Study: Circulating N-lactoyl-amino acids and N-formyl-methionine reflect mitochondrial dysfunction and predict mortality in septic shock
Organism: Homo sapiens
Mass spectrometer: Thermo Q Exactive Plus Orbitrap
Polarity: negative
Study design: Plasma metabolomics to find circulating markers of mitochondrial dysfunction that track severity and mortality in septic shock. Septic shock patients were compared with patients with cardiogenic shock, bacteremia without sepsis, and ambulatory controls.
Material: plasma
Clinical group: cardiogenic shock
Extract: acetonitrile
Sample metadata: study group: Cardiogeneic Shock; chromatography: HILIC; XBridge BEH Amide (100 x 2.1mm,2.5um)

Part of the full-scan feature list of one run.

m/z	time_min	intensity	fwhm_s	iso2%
182.028	2.58	6.6e4	9	-
341.124	2.58	6.5e4	10	-
229.081	2.58	6.4e4	6	-
310.902	2.58	6.0e4	5	-
207.078	2.58	5.9e4	11	-
269.140	2.58	5.9e4	13	-
221.130	2.58	5.9e4	5	-
135.012	2.58	5.8e4	10	-
215.092	2.58	5.7e4	17	-
236.971	2.58	5.4e4	9	-
167.108	2.58	5.2e4	18	-
136.991	2.58	5.2e4	22	-
182.989	2.58	5.2e4	22	-
483.296	2.58	5.1e4	12	-
162.056	2.58	5.0e4	20	-
335.223	2.58	4.9e4	9	-
331.191	2.58	4.8e4	11	-
427.198	2.58	4.7e4	16	-
189.040	2.58	4.4e4	21	-
323.223	2.58	3.9e4	10	-
553.248	2.60	8.8e5	17	6
76.970	2.60	7.3e5	11	-
514.285	2.60	4.8e5	11	-
202.109	2.60	4.0e5	14	-
655.068	2.60	3.5e5	16	-
166.051	2.60	3.2e5	14	-
499.292	2.60	2.6e5	14	-
170.082	2.60	2.2e5	11	-
265.144	2.60	2.1e5	11	-
96.978	2.60	2.1e5	10	-
157.051	2.60	2.1e5	15	-
179.038	2.60	1.9e5	38	-
181.009	2.60	1.8e5	14	-
331.176	2.60	1.5e5	10	-
204.971	2.60	1.5e5	14	-
230.049	2.60	1.3e5	11	-
158.950	2.60	1.1e5	11	-
195.114	2.60	1.1e5	12	-
246.981	2.60	1.1e5	12	-
122.976	2.60	1.1e5	27	-
